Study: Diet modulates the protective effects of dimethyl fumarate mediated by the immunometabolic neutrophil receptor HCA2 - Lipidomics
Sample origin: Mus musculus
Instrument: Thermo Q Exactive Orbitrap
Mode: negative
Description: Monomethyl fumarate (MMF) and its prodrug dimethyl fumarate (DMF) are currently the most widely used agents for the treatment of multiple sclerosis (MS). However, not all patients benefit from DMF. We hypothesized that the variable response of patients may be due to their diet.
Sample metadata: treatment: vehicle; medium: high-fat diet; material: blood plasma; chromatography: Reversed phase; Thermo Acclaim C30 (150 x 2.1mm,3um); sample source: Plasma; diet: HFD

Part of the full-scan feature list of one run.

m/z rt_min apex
747.006 1.59 6.7e4
580.326 1.59 6.4e4
327.218 1.59 6.4e4
334.126 1.59 5.9e4
731.035 1.59 4.3e4
497.167 1.61 7.9e5
419.078 1.61 2.5e5
365.023 1.61 2.4e5
309.040 1.61 2.3e5
637.110 1.61 9.3e4
498.930 1.61 8.8e4
367.020 1.61 8.7e4
635.112 1.61 7.8e4
295.109 1.61 7.7e4
358.169 1.61 7.5e4
405.264 1.61 6.9e4
725.023 1.61 6.9e4
643.104 1.61 6.7e4
665.086 1.61 6.6e4
681.055 1.61 6.5e4
673.455 1.61 5.8e4
740.991 1.61 5.4e4
507.332 1.61 4.1e4
255.160 1.61 3.8e4
761.354 1.65 1.1e5
309.170 1.65 1.1e5
703.039 1.65 7.2e4
718.001 1.65 4.1e4
719.007 1.65 3.4e4
395.244 1.70 4.7e5
313.238 1.70 3.4e5
431.220 1.70 2.0e5
293.176 1.70 1.7e5
393.228 1.70 6.1e4
491.338 1.70 5.8e4
639.107 1.70 5.4e4
295.155 1.70 4.6e4
680.051 1.70 4.2e4
327.181 1.70 4.2e4
658.069 1.70 3.7e4
344.998 1.73 4.9e5
311.223 1.73 1.5e5
604.326 1.73 6.3e4
511.183 1.73 6.3e4
387.275 1.73 4.3e4
257.176 1.77 1.9e5
420.218 1.77 1.6e5
267.114 1.77 1.4e5
349.238 1.77 1.2e5
348.233 1.77 6.3e4
341.197 1.77 5.8e4
457.213 1.77 5.5e4
703.165 1.77 4.0e4
263.165 1.80 9.3e4
693.136 1.80 6.8e4
729.113 1.80 5.6e4
484.268 1.80 5.1e4
544.305 1.80 4.2e4
696.018 1.80 4.2e4
590.163 1.80 3.6e4
281.176 1.82 1.6e5
269.176 1.82 7.0e4
346.056 1.82 5.9e4
354.174 1.82 5.6e4
584.358 1.82 5.5e4
731.111 1.82 4.0e4
720.155 1.82 4.0e4
323.186 1.82 3.5e4
655.443 1.85 7.3e4
691.140 1.85 4.4e4
445.296 1.85 4.4e4
356.190 1.87 5.4e4
303.921 1.87 4.6e4
524.336 1.87 3.5e4
343.063 1.89 6.3e4
499.285 1.89 5.7e4
295.191 1.91 1.3e5
375.254 1.91 1.0e5
578.310 1.91 5.4e4
403.066 1.91 5.2e4
283.191 1.94 4.2e5
821.116 1.94 3.5e4
414.232 1.94 3.5e4
413.191 1.94 3.4e4
315.041 1.97 4.8e5
277.181 1.97 1.4e5
785.140 1.97 6.2e4
687.319 1.97 5.1e4
321.207 1.97 4.5e4
534.284 1.97 4.2e4
449.327 1.97 4.0e4
297.153 2.00 6.4e5
377.270 2.03 4.9e5
485.069 2.05 2.0e5
309.207 2.05 9.6e4
610.315 2.15 1.1e5
550.294 2.15 7.8e4
393.172 2.17 5.0e4
309.174 2.21 6.4e5
315.254 2.21 2.3e5
501.301 2.21 1.4e5
526.294 2.21 5.4e4
323.169 2.21 3.8e4
285.207 2.23 1.5e5
547.958 2.23 4.7e4
710.980 2.26 8.2e4
379.156 2.26 7.7e4
423.182 2.26 7.6e4
643.290 2.26 7.0e4
630.303 2.28 2.2e5
536.300 2.28 1.7e5
277.217 2.28 1.5e5
606.342 2.28 1.4e5
580.287 2.28 1.2e5
420.242 2.28 7.6e4
698.290 2.28 7.1e4
861.313 2.28 5.9e4
481.299 2.28 3.4e4
452.278 2.33 5.5e5
391.285 2.33 4.7e5
311.222 2.33 1.5e5
353.200 2.37 6.1e5
429.300 2.41 3.8e5
397.226 2.41 3.1e5
606.302 2.41 2.9e5
656.357 2.44 4.2e5
434.236 2.76 5.9e5
552.330 2.83 5.4e5
658.333 2.83 2.8e5
682.332 2.92 6.0e5
305.248 2.92 5.8e5
401.086 2.92 5.4e5
597.304 2.92 5.0e5
658.372 2.92 4.1e5
628.361 2.92 2.6e5
676.304 2.97 5.1e5
1171.636 3.02 7.9e5
1666.967 3.07 5.2e5
1624.993 3.17 6.0e5
557.343 3.22 6.6e5
580.361 3.27 7.3e5
1162.723 3.27 5.7e5
1223.667 3.33 6.9e5
1197.651 3.33 2.7e5
999.642 3.38 6.7e5
702.320 3.38 5.3e5
546.280 3.38 3.9e5
698.390 3.38 1.6e5
1970.195 3.42 2.5e5
378.241 3.42 1.8e5
524.335 3.47 7.1e5
464.314 3.47 6.2e5
1926.169 3.47 4.3e5
1882.143 3.47 3.3e5
307.264 3.47 2.0e5
496.304 3.47 1.6e5
2016.228 3.47 1.5e5
653.405 3.52 5.7e5
1838.119 3.52 3.5e5
1794.095 3.52 3.3e5
701.427 3.52 1.9e5
691.397 3.52 1.8e5
745.453 3.52 1.6e5
660.349 3.52 1.4e5
1750.069 3.56 3.0e5
1706.045 3.56 2.8e5
642.378 3.56 2.3e5
315.041 3.56 1.6e5
582.356 3.56 1.4e5
676.162 3.56 6.3e4
662.326 3.56 6.1e4
436.283 3.61 8.3e5
622.334 3.61 3.2e5
1662.018 3.61 2.2e5
1617.991 3.61 1.7e5
1573.965 3.61 1.6e5
758.308 3.61 1.3e5
594.339 3.61 1.1e5
598.373 3.61 7.6e4
377.246 3.61 5.4e4
562.314 3.61 5.3e4
490.330 3.61 3.9e4
962.272 3.61 3.6e4
1229.331 3.65 3.4e5
494.289 3.65 2.1e5
269.248 3.65 1.8e5
690.321 3.65 1.8e5
674.184 3.65 1.4e5
413.306 3.65 1.4e5
1529.940 3.65 1.2e5
1485.913 3.65 8.7e4
1123.512 3.65 6.6e4
463.290 3.65 4.9e4
1227.334 3.65 4.8e4
544.317 3.65 4.5e4
600.167 3.65 4.3e4
632.172 3.65 3.9e4
894.284 3.65 3.9e4
650.140 3.65 3.6e4
624.392 3.65 3.4e4
602.162 3.70 6.0e5
682.150 3.70 2.3e5
438.299 3.70 1.9e5
750.137 3.70 1.7e5
674.219 3.70 1.3e5
568.177 3.70 7.8e4
818.124 3.70 6.4e4
341.999 3.70 6.3e4
540.162 3.70 5.9e4
297.243 3.70 5.2e4
636.145 3.70 4.4e4
624.144 3.70 4.3e4
453.262 3.70 3.6e4
580.362 3.75 3.6e5
462.299 3.75 2.2e5
520.340 3.75 2.1e5
466.294 3.75 1.6e5
658.172 3.75 9.5e4
391.285 3.75 8.4e4
524.299 3.75 6.9e4
586.166 3.75 5.4e4
585.158 3.75 4.1e4
485.068 3.79 4.5e5
557.108 3.79 4.5e5
313.238 3.79 1.9e5
271.228 3.79 1.2e5
489.358 3.79 6.8e4
1137.526 3.83 4.5e5
840.312 3.83 2.4e5
694.429 3.83 2.2e5
419.316 3.83 2.0e5
681.057 3.83 2.0e5
325.184 3.83 1.7e5
489.306 3.83 1.2e5
618.377 3.83 1.1e5
558.355 3.83 1.1e5
417.300 3.83 7.9e4
533.333 3.83 7.2e4
1819.047 3.87 5.2e5
393.300 3.87 3.1e5
1149.683 3.87 2.7e5
361.163 3.87 2.4e5
405.189 3.87 2.0e5
373.311 3.87 1.7e5
1063.694 3.87 1.4e5
1365.682 3.87 1.1e5
634.408 3.87 1.0e5
1081.696 3.95 6.7e5
2342.404 3.95 3.8e5
509.288 3.98 7.9e5
1605.056 3.98 7.3e5
560.329 3.98 3.9e5
558.332 4.03 7.7e5
2797.758 4.03 5.7e5
283.272 4.03 4.3e5
437.266 4.03 3.6e5
1175.683 4.03 3.3e5
309.279 4.03 2.3e5
2343.403 4.08 4.3e5
293.175 4.08 3.6e5
1796.093 4.08 2.4e5
548.296 4.13 8.0e5
1071.659 4.13 7.7e5
1139.647 4.13 4.3e5
772.325 4.17 6.8e5
379.157 4.17 2.5e5
616.284 4.17 2.2e5
347.220 4.17 2.2e5
361.163 4.17 2.1e5
517.390 4.17 1.5e5
694.308 4.17 1.3e5
840.312 4.19 3.9e5
908.300 4.19 2.5e5
976.288 4.19 1.9e5
620.393 4.19 9.9e4
1020.314 4.19 5.6e4
608.398 4.19 4.9e4
788.299 4.19 4.8e4
473.282 4.19 4.4e4
419.317 4.19 4.4e4
842.317 4.19 4.0e4
825.108 4.22 5.6e5
441.203 4.22 1.5e5
1044.275 4.22 9.7e4
797.113 4.22 8.6e4
560.373 4.22 7.0e4
952.328 4.22 6.4e4
898.271 4.22 5.7e4
541.335 4.22 5.1e4
422.336 4.22 4.8e4
815.080 4.22 4.1e4
414.338 4.22 4.0e4
378.242 4.22 4.0e4
789.315 4.22 3.8e4
398.234 4.24 2.3e5
655.160 4.24 1.5e5
754.076 4.24 8.3e4
443.315 4.24 7.5e4
313.079 4.24 6.0e4
396.218 4.27 2.3e5
445.333 4.27 1.9e5
673.227 4.27 7.3e4
1128.605 4.27 5.6e4
539.433 4.27 5.5e4
1106.622 4.27 5.4e4
645.131 4.27 4.0e4
605.239 4.29 2.9e5
627.221 4.29 1.7e5
859.538 4.29 1.6e5
649.204 4.29 1.0e5
492.347 4.29 7.9e4
494.327 4.29 7.2e4
552.368 4.29 7.1e4
741.215 4.29 3.8e4
329.249 4.33 2.1e5
589.448 4.33 1.3e5
467.314 4.33 8.7e4
565.448 4.33 4.6e4
397.236 4.33 4.0e4
522.322 4.35 1.8e5
491.323 4.35 1.1e5
535.349 4.35 9.1e4
507.349 4.35 4.2e4
494.363 4.38 6.6e5
554.384 4.38 5.4e5
537.417 4.38 5.1e5
481.300 4.38 3.5e5
650.367 4.38 2.6e5
718.354 4.38 1.9e5
297.280 4.38 1.5e5
559.399 4.38 1.5e5
786.342 4.38 1.3e5
854.329 4.38 9.6e4
922.317 4.38 8.5e4
532.303 4.38 7.3e4
990.304 4.38 7.0e4
622.372 4.38 6.2e4
1058.292 4.38 4.8e4
626.405 4.38 3.7e4
467.375 4.41 5.3e5
463.290 4.41 4.0e5
489.357 4.41 2.0e5
981.132 4.41 1.8e5
998.123 4.41 7.2e4
485.070 4.41 7.0e4
971.103 4.41 5.8e4
433.333 4.41 5.8e4
690.360 4.41 4.6e4
605.371 4.41 3.4e4
524.336 4.46 5.8e4
651.342 4.46 4.4e4
367.286 4.46 4.2e4
466.332 4.49 4.0e5
299.260 4.49 6.8e4
444.317 4.49 4.5e4
523.344 4.49 3.7e4
974.567 4.49 3.5e4
447.349 4.51 2.7e5
776.517 4.51 1.7e5
511.348 4.51 1.2e5
722.464 4.51 9.2e4
591.465 4.54 2.2e5
469.331 4.54 1.3e5
613.447 4.54 6.8e4
539.373 4.54 5.0e4
569.303 4.56 5.4e4
452.280 4.56 4.3e4
403.359 4.56 3.8e4
670.449 4.56 3.8e4
423.328 4.62 1.5e5
427.359 4.62 6.3e4
562.283 4.64 5.8e4
535.264 4.64 3.9e4
967.574 4.67 4.2e5
994.593 4.67 2.4e5
463.290 4.67 2.4e5
545.293 4.67 1.8e5
1165.687 4.67 1.8e5
929.582 4.67 1.7e5
709.434 4.67 8.4e4
340.211 4.67 8.4e4
435.349 4.67 6.5e4
749.256 4.67 6.3e4
1225.779 4.67 5.8e4
917.582 4.67 5.3e4
470.334 4.67 5.1e4
696.463 4.67 4.8e4
681.269 4.67 4.8e4
613.281 4.67 4.5e4
703.507 4.67 4.2e4
485.339 4.67 4.1e4
724.875 4.67 3.4e4
471.347 4.71 3.8e5
594.397 4.71 2.5e5
520.911 4.71 2.2e5
588.899 4.71 2.2e5
323.221 4.71 1.8e5
431.354 4.71 1.4e5
656.887 4.71 1.2e5
475.328 4.71 1.1e5
